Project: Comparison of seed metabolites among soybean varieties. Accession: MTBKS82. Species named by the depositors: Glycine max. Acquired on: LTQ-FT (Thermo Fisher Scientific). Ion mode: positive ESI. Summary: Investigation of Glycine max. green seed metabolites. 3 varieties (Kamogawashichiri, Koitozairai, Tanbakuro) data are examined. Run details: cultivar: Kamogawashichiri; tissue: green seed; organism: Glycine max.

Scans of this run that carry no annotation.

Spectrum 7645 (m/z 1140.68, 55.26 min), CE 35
mz: 1010.61 1011.66 1053.77 1054.65 1081.62 1082.70 1083.69 1084.76 1121.66 1122.67 1123.71
int: 0.05 0.03 0.03 0.03 1.00 0.57 0.22 0.07 0.36 0.23 0.07

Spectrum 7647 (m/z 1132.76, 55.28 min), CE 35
mz: 665.41 892.38 1043.45 1083.75 1101.47 1102.59
int: 0.03 0.02 0.04 0.03 1.00 0.03

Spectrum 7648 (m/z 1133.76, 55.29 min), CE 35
mz: 665.42 1043.39 1044.54 1101.51 1102.62
int: 0.02 0.03 0.02 1.00 0.54

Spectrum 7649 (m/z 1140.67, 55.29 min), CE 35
mz: 914.64 1010.56 1053.69 1081.63 1082.67 1083.68 1084.77 1111.61 1112.54 1121.62 1122.73 1123.66 1124.76
int: 0.02 0.06 0.05 1.00 0.52 0.27 0.05 0.03 0.03 0.38 0.25 0.11 0.02

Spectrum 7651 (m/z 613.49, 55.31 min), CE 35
mz: 335.38 337.45 475.33 489.32 503.59 511.58 521.45 522.64 529.70 539.40 540.49 558.78 595.50 596.51
int: 0.09 0.22 0.08 0.12 0.20 0.09 0.43 0.15 0.12 0.17 0.20 0.08 1.00 0.37

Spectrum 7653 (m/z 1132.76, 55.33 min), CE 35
mz: 665.38 892.42 1043.50 1083.60 1101.48 1102.45
int: 0.03 0.02 0.04 0.03 1.00 0.02

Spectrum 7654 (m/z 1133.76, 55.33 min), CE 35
mz: 665.26 1044.61 1101.51 1102.47
int: 0.03 0.03 1.00 0.50

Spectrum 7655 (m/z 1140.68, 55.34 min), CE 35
mz: 1010.67 1053.73 1054.85 1081.63 1082.66 1083.70 1084.75 1111.66 1112.80 1121.72 1122.73 1123.79 1124.72
int: 0.05 0.04 0.02 1.00 0.65 0.23 0.04 0.05 0.03 0.42 0.28 0.06 0.03

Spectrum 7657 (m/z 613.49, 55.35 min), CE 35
mz: 333.38 335.28 337.41 450.36 451.56 475.32 489.45 501.39 503.39 504.67 521.50 539.67 595.51 596.56
int: 0.10 0.10 0.10 0.09 0.12 0.13 0.17 0.10 0.11 0.13 0.42 0.25 1.00 0.22

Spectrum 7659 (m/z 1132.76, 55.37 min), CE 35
mz: 665.31 1043.41 1101.49 1102.67
int: 0.02 0.03 1.00 0.02

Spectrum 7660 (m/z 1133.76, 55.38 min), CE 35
mz: 1043.50 1101.46 1102.54
int: 0.03 1.00 0.42

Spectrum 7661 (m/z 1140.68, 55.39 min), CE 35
mz: 1010.68 1011.66 1053.67 1054.73 1081.66 1082.74 1083.70 1084.78 1111.59 1112.64 1121.64 1122.71 1123.76 1124.87
int: 0.03 0.02 0.04 0.03 1.00 0.52 0.22 0.05 0.04 0.02 0.41 0.25 0.08 0.02

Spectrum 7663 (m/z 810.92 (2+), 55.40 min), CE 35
mz: 666.10 679.84 680.55 681.63 722.75 736.43 737.08 788.20 793.15 994.41 1164.58 1165.55 1221.80 1222.72
int: 0.19 0.59 0.57 0.10 0.22 0.84 1.00 0.28 0.11 0.15 0.33 0.23 0.15 0.11

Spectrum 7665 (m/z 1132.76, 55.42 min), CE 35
mz: 665.34 1043.46 1101.45 1102.55
int: 0.03 0.03 1.00 0.03

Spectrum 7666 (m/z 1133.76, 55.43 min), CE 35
mz: 1043.37 1044.33 1101.49 1102.50
int: 0.02 0.02 1.00 0.45

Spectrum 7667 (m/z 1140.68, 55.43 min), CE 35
mz: 915.56 1010.55 1011.61 1053.70 1054.55 1081.66 1082.65 1083.66 1084.69 1121.71 1122.75 1123.68 1124.67
int: 0.02 0.05 0.03 0.04 0.04 1.00 0.60 0.26 0.08 0.45 0.25 0.09 0.03

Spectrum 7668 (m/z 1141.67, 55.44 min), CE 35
mz: 1010.65 1011.58 1053.74 1054.79 1081.66 1082.72 1083.71 1084.73 1111.74 1121.71 1122.75 1123.73 1124.82
int: 0.03 0.02 0.03 0.03 1.00 0.62 0.23 0.08 0.02 0.36 0.22 0.09 0.03

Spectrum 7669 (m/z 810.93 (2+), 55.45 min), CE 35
mz: 666.07 679.81 680.60 722.53 723.17 728.09 736.61 737.51 788.17 789.00 1065.49 1164.55 1165.47 1221.68
int: 0.25 0.43 0.40 0.12 0.08 0.07 1.00 0.12 0.19 0.08 0.07 0.18 0.13 0.08

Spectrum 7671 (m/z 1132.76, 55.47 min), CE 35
mz: 665.33 892.23 1043.61 1101.49 1102.45
int: 0.02 0.02 0.04 1.00 0.03

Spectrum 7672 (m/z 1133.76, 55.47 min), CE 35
mz: 1043.28 1101.48 1102.49
int: 0.03 1.00 0.53

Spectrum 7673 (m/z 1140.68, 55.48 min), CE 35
mz: 1010.56 1011.63 1053.66 1054.60 1081.68 1082.68 1083.72 1084.80 1111.60 1121.66 1122.67 1123.68 1124.73
int: 0.04 0.02 0.04 0.02 1.00 0.50 0.26 0.06 0.03 0.36 0.21 0.10 0.03

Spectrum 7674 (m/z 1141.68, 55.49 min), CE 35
mz: 914.60 1010.55 1053.74 1054.73 1081.69 1082.70 1083.69 1084.72 1111.78 1121.69 1122.70 1123.79 1124.71
int: 0.02 0.05 0.04 0.03 1.00 0.66 0.26 0.11 0.05 0.36 0.27 0.11 0.03

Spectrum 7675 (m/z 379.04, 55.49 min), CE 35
mz: 310.03 311.07 311.99
int: 1.00 0.15 0.28

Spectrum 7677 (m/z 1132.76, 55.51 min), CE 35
mz: 665.26 1043.58 1101.44 1102.51
int: 0.02 0.04 1.00 0.02

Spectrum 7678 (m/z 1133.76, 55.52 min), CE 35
mz: 665.36 1043.58 1101.44 1102.49
int: 0.02 0.04 1.00 0.53

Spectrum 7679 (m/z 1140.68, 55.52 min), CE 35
mz: 1010.70 1053.51 1054.76 1081.69 1082.71 1083.63 1084.78 1111.77 1121.67 1122.68 1123.71 1124.72
int: 0.05 0.02 0.02 1.00 0.58 0.24 0.08 0.04 0.38 0.30 0.11 0.03

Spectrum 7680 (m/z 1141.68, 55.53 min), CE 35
mz: 1010.68 1011.62 1053.62 1081.65 1082.62 1083.64 1084.67 1111.71 1112.88 1121.71 1122.75 1123.65 1124.73
int: 0.04 0.04 0.04 1.00 0.59 0.25 0.06 0.03 0.02 0.36 0.23 0.09 0.04

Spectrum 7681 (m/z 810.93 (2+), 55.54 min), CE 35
mz: 666.07 679.85 680.67 722.66 736.59 737.48 787.86 788.54 794.02 1065.78 1164.51 1165.62 1221.68 1222.70
int: 0.21 0.31 0.26 0.16 1.00 0.14 0.11 0.10 0.07 0.06 0.18 0.14 0.08 0.08

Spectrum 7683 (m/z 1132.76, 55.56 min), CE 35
mz: 665.37 1043.50 1101.45 1102.42
int: 0.04 0.03 1.00 0.03

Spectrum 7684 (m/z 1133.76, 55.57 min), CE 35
mz: 1043.53 1100.90 1101.50 1102.50
int: 0.02 0.06 1.00 0.50

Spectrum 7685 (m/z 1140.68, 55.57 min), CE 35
mz: 1010.58 1011.56 1053.61 1081.63 1082.70 1083.69 1084.79 1111.70 1121.62 1122.68 1123.66 1124.65
int: 0.05 0.03 0.04 1.00 0.50 0.19 0.04 0.03 0.37 0.21 0.07 0.03

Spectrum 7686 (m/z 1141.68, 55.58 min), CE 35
mz: 1010.62 1011.63 1053.85 1081.65 1082.65 1083.63 1084.73 1121.64 1122.72 1123.70 1124.72
int: 0.05 0.02 0.04 1.00 0.55 0.24 0.09 0.36 0.17 0.10 0.03

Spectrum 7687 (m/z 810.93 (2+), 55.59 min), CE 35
mz: 665.89 666.76 679.86 680.49 722.79 727.49 736.63 737.68 787.88 788.59 1065.52 1164.61 1165.68 1221.63
int: 0.06 0.10 0.29 0.30 0.14 0.07 1.00 0.23 0.07 0.12 0.10 0.20 0.15 0.08

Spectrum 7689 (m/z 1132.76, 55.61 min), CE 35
mz: 665.34 1043.48 1100.88 1101.50 1102.73
int: 0.03 0.03 0.04 1.00 0.03

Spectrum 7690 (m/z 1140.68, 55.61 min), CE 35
mz: 1010.52 1011.68 1053.58 1054.62 1081.67 1082.71 1083.65 1084.69 1111.69 1121.73 1122.68 1123.82 1124.75
int: 0.06 0.02 0.03 0.02 1.00 0.57 0.23 0.04 0.03 0.38 0.22 0.07 0.02

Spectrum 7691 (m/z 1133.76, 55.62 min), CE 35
mz: 665.37 1043.52 1101.51 1102.51
int: 0.02 0.02 1.00 0.45

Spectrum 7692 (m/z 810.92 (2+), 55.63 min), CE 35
mz: 665.82 666.67 679.85 680.56 722.73 736.65 737.55 788.16 793.36 1065.62 1164.55 1165.63 1221.57 1222.66
int: 0.10 0.10 0.51 0.33 0.13 1.00 0.16 0.15 0.08 0.10 0.25 0.15 0.10 0.09

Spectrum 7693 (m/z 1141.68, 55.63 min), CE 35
mz: 1010.70 1011.62 1053.59 1054.68 1081.66 1082.67 1083.69 1084.72 1111.68 1121.67 1122.72 1123.67 1124.72
int: 0.05 0.03 0.03 0.02 1.00 0.69 0.27 0.09 0.02 0.42 0.25 0.11 0.03

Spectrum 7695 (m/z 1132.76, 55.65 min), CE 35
mz: 1043.14 1101.45 1102.47
int: 0.03 1.00 0.05

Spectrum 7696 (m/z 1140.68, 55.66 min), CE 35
mz: 914.64 1010.66 1053.72 1054.81 1081.61 1082.66 1083.67 1084.81 1111.82 1121.67 1122.70 1123.73
int: 0.03 0.04 0.04 0.02 1.00 0.62 0.25 0.05 0.02 0.39 0.24 0.08

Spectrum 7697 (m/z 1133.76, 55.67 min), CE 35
mz: 1043.47 1101.45 1102.51
int: 0.03 1.00 0.54

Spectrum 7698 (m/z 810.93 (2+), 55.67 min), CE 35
mz: 665.92 680.14 681.05 722.56 723.43 727.74 736.46 737.09 788.12 1065.63 1164.64 1165.67 1221.51 1222.73
int: 0.23 0.79 0.23 0.20 0.15 0.13 0.78 1.00 0.30 0.15 0.25 0.18 0.12 0.13

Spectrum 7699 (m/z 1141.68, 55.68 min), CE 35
mz: 1010.58 1011.70 1053.82 1081.64 1082.63 1083.64 1084.70 1111.78 1121.68 1122.63 1123.65 1124.68
int: 0.05 0.02 0.03 1.00 0.57 0.23 0.09 0.03 0.34 0.24 0.09 0.04

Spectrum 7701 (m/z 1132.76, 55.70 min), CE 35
mz: 665.33 1043.49 1101.44 1102.48
int: 0.03 0.05 1.00 0.02

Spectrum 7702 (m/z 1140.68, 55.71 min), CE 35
mz: 914.44 1010.68 1053.69 1054.74 1081.62 1082.71 1083.67 1084.67 1111.72 1121.71 1122.71 1123.70 1124.73
int: 0.02 0.04 0.03 0.02 1.00 0.54 0.17 0.05 0.02 0.34 0.19 0.10 0.02

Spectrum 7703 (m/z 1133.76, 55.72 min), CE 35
mz: 665.37 1043.43 1101.48 1102.52
int: 0.03 0.03 1.00 0.46

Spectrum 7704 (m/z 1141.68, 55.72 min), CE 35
mz: 1010.57 1011.54 1053.58 1054.58 1081.66 1082.70 1083.71 1084.72 1111.59 1121.71 1122.69 1123.73
int: 0.04 0.06 0.03 0.02 1.00 0.66 0.28 0.07 0.03 0.41 0.24 0.12

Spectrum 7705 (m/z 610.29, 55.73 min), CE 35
mz: 195.13 236.22 365.36 366.35 368.22 396.50 397.32 398.32 399.43 436.24 448.27 449.38 577.33 578.40
int: 0.18 0.08 0.12 0.05 0.12 0.11 1.00 0.23 0.05 0.14 0.92 0.21 0.23 0.07

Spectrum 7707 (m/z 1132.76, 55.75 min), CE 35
mz: 665.50 892.43 1043.42 1101.50
int: 0.04 0.02 0.06 1.00

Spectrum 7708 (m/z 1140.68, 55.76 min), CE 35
mz: 1010.68 1053.71 1081.67 1082.63 1083.60 1084.62 1111.76 1121.74 1122.70 1123.67
int: 0.04 0.03 1.00 0.50 0.20 0.05 0.03 0.33 0.21 0.09

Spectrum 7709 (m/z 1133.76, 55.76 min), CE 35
mz: 665.39 1043.49 1101.50 1102.61
int: 0.03 0.04 1.00 0.46

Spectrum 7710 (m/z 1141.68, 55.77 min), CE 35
mz: 1010.58 1011.52 1053.59 1081.62 1082.64 1083.65 1084.70 1111.68 1121.72 1122.62 1123.66 1124.66
int: 0.04 0.04 0.02 1.00 0.61 0.21 0.08 0.03 0.32 0.23 0.13 0.03

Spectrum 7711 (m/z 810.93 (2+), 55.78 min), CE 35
mz: 666.12 680.12 681.10 722.43 723.12 736.42 737.15 788.17 793.61 1065.37 1164.54 1165.62 1221.61 1222.69
int: 0.24 1.00 0.24 0.15 0.19 0.98 0.71 0.26 0.11 0.12 0.26 0.24 0.15 0.13

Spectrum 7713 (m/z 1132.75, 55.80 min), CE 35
mz: 665.74 1043.43 1101.46 1102.73
int: 0.02 0.04 1.00 0.03

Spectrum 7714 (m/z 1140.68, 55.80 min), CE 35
mz: 1010.57 1011.56 1053.54 1054.73 1081.68 1082.72 1083.68 1084.69 1111.67 1121.66 1122.71 1123.72
int: 0.07 0.03 0.05 0.03 1.00 0.55 0.17 0.06 0.02 0.37 0.22 0.12

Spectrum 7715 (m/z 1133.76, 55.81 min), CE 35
mz: 665.46 1043.49 1044.50 1101.46 1102.56
int: 0.02 0.02 0.03 1.00 0.49

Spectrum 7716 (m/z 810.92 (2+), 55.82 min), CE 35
mz: 665.92 666.65 679.81 680.55 722.75 727.98 736.64 737.63 788.01 788.65 1164.74 1165.70 1221.75 1222.65
int: 0.10 0.06 0.22 0.38 0.18 0.09 1.00 0.23 0.10 0.07 0.15 0.10 0.07 0.07

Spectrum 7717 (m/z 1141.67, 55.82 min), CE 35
mz: 914.64 1010.66 1011.72 1053.67 1081.66 1082.67 1083.62 1084.62 1085.52 1111.62 1121.70 1122.69 1123.78 1124.77
int: 0.03 0.04 0.03 0.04 1.00 0.67 0.27 0.06 0.03 0.04 0.37 0.29 0.11 0.03

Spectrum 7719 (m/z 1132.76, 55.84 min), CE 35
mz: 1043.58 1101.42 1102.48
int: 0.06 1.00 0.06

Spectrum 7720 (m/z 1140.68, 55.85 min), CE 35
mz: 1010.56 1053.66 1054.71 1081.64 1082.70 1083.70 1084.77 1111.67 1121.66 1122.67 1123.70 1124.66
int: 0.07 0.03 0.03 1.00 0.64 0.24 0.06 0.03 0.41 0.26 0.08 0.03

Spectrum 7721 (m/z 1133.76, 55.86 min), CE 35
mz: 665.44 1044.57 1101.44 1102.57
int: 0.02 0.02 1.00 0.46

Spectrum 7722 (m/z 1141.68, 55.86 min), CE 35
mz: 914.47 1010.53 1011.65 1053.62 1054.61 1081.64 1082.68 1083.67 1084.68 1111.61 1121.64 1122.63 1123.71 1124.78
int: 0.02 0.05 0.03 0.04 0.03 1.00 0.72 0.25 0.06 0.04 0.37 0.24 0.12 0.03

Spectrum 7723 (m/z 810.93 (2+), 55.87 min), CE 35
mz: 666.21 680.03 680.95 722.63 728.12 736.63 737.68 788.21 793.48 1065.51 1066.43 1164.57 1165.66 1221.57
int: 0.13 0.46 0.14 0.12 0.07 1.00 0.09 0.17 0.11 0.11 0.05 0.18 0.13 0.06

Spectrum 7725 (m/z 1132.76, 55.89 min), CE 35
mz: 665.37 1043.47 1101.43 1102.67
int: 0.03 0.04 1.00 0.03

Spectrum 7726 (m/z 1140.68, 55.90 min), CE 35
mz: 1010.67 1011.62 1053.70 1054.77 1081.71 1082.68 1083.67 1084.82 1111.59 1121.72 1122.73 1123.73 1124.68
int: 0.03 0.02 0.04 0.02 1.00 0.51 0.19 0.05 0.02 0.35 0.24 0.12 0.04

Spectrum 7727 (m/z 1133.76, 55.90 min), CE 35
mz: 1043.34 1101.46 1102.59
int: 0.02 1.00 0.46

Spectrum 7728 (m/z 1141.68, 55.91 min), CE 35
mz: 1010.57 1011.61 1053.60 1081.66 1082.71 1083.67 1084.67 1085.63 1111.63 1112.64 1121.68 1122.74 1123.69 1124.73
int: 0.03 0.02 0.04 1.00 0.66 0.28 0.08 0.02 0.03 0.02 0.37 0.28 0.11 0.03

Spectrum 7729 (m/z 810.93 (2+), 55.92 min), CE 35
mz: 665.85 666.64 680.06 680.91 722.65 727.93 736.61 737.53 788.09 1065.61 1066.70 1164.56 1165.61 1221.56
int: 0.14 0.11 0.45 0.13 0.16 0.08 1.00 0.17 0.18 0.09 0.08 0.20 0.12 0.11

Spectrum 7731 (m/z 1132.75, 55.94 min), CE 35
mz: 665.38 892.32 1043.49 1083.65 1101.49 1102.67
int: 0.05 0.03 0.03 0.02 1.00 0.02

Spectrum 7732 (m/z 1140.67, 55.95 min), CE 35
mz: 914.76 1010.55 1011.73 1053.60 1054.60 1081.62 1082.72 1083.72 1084.73 1111.82 1121.66 1122.72 1123.76 1124.66
int: 0.03 0.05 0.02 0.03 0.04 1.00 0.57 0.25 0.05 0.02 0.40 0.21 0.08 0.03

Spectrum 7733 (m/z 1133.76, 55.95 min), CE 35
mz: 1043.40 1044.56 1101.42 1102.49
int: 0.03 0.02 1.00 0.49

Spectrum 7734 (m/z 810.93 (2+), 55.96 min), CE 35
mz: 666.05 680.18 681.13 722.61 727.70 736.63 737.63 788.21 793.25 1065.55 1164.62 1165.65 1221.57 1222.81
int: 0.12 0.57 0.06 0.11 0.07 1.00 0.22 0.20 0.10 0.06 0.19 0.08 0.10 0.05

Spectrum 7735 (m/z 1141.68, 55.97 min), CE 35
mz: 914.51 1010.81 1011.67 1053.68 1081.66 1082.66 1083.66 1084.72 1111.73 1112.78 1121.71 1122.69 1123.75 1124.83
int: 0.02 0.03 0.03 0.03 1.00 0.62 0.30 0.09 0.03 0.02 0.38 0.29 0.13 0.03

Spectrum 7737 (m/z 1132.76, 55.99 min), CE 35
mz: 665.42 1043.43 1101.48
int: 0.03 0.05 1.00

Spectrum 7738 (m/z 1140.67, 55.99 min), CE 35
mz: 1010.57 1011.60 1053.63 1081.64 1082.64 1083.64 1084.70 1111.63 1121.74 1122.69 1123.68 1124.77
int: 0.04 0.03 0.05 1.00 0.54 0.25 0.07 0.03 0.43 0.24 0.11 0.04

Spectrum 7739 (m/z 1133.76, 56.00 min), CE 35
mz: 1043.52 1101.52 1102.53
int: 0.03 1.00 0.45

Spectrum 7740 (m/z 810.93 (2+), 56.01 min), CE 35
mz: 665.93 666.92 680.20 722.65 736.40 737.06 737.77 788.28 1065.65 1066.69 1164.55 1165.55 1221.57 1222.48
int: 0.26 0.08 1.00 0.31 0.78 0.73 0.15 0.14 0.13 0.09 0.28 0.15 0.08 0.11

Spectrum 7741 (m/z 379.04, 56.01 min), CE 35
mz: 310.04 311.05 312.02
int: 1.00 0.13 0.28

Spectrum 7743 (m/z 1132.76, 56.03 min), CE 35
mz: 665.35 1043.54 1083.54 1101.48 1102.54
int: 0.04 0.05 0.02 1.00 0.02

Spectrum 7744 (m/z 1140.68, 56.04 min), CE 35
mz: 879.41 914.66 1010.54 1053.71 1081.68 1082.70 1083.70 1084.69 1111.72 1112.72 1121.67 1122.73 1123.67 1124.75
int: 0.04 0.03 0.04 0.04 1.00 0.46 0.21 0.05 0.03 0.02 0.36 0.20 0.08 0.02

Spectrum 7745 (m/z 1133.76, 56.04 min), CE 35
mz: 1043.51 1101.45 1102.63
int: 0.03 1.00 0.47

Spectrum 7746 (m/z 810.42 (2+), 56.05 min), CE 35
mz: 665.78 680.10 681.03 722.81 736.59 737.66 787.92 793.27 994.56 1065.61 1066.59 1164.58 1165.69 1221.84
int: 0.06 0.63 0.07 0.16 1.00 0.18 0.14 0.06 0.05 0.06 0.07 0.26 0.11 0.07

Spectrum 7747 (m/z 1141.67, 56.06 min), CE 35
mz: 1010.59 1011.71 1053.80 1081.62 1082.66 1083.66 1084.64 1111.73 1121.66 1122.63 1123.68 1124.65
int: 0.05 0.03 0.04 1.00 0.62 0.27 0.07 0.04 0.38 0.25 0.09 0.03

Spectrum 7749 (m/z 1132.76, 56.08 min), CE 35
mz: 1043.41 1101.52 1102.41
int: 0.04 1.00 0.03

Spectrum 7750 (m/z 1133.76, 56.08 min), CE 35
mz: 1043.53 1083.71 1101.47 1102.57
int: 0.03 0.02 1.00 0.49

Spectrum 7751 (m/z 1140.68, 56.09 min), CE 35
mz: 1010.65 1011.67 1053.61 1081.66 1082.68 1083.69 1084.74 1111.56 1112.70 1121.71 1122.74 1123.72 1124.77
int: 0.05 0.02 0.03 1.00 0.55 0.24 0.05 0.03 0.02 0.40 0.22 0.09 0.04

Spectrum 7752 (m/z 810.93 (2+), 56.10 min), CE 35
mz: 666.12 680.07 680.96 722.69 736.66 737.54 788.26 789.02 793.48 1065.48 1066.59 1164.55 1165.60 1221.69
int: 0.16 0.70 0.11 0.10 1.00 0.22 0.19 0.05 0.05 0.07 0.05 0.25 0.11 0.11

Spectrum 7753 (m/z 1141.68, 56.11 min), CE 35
mz: 1010.53 1011.53 1053.62 1054.64 1081.65 1082.68 1083.68 1084.61 1085.73 1121.69 1122.70 1123.73 1124.76
int: 0.03 0.03 0.03 0.03 1.00 0.64 0.24 0.09 0.02 0.38 0.26 0.09 0.03

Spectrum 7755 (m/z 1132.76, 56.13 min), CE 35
mz: 665.29 892.52 1043.51 1083.48 1101.47
int: 0.04 0.02 0.04 0.03 1.00

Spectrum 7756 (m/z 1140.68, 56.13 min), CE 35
mz: 1010.55 1053.64 1054.85 1081.66 1082.66 1083.64 1084.78 1111.70 1112.61 1121.69 1122.73 1123.73 1124.75
int: 0.05 0.03 0.03 1.00 0.57 0.24 0.05 0.03 0.02 0.41 0.25 0.11 0.05

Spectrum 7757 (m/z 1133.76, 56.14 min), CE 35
mz: 665.41 1043.42 1044.46 1101.48 1102.55
int: 0.03 0.03 0.02 1.00 0.48
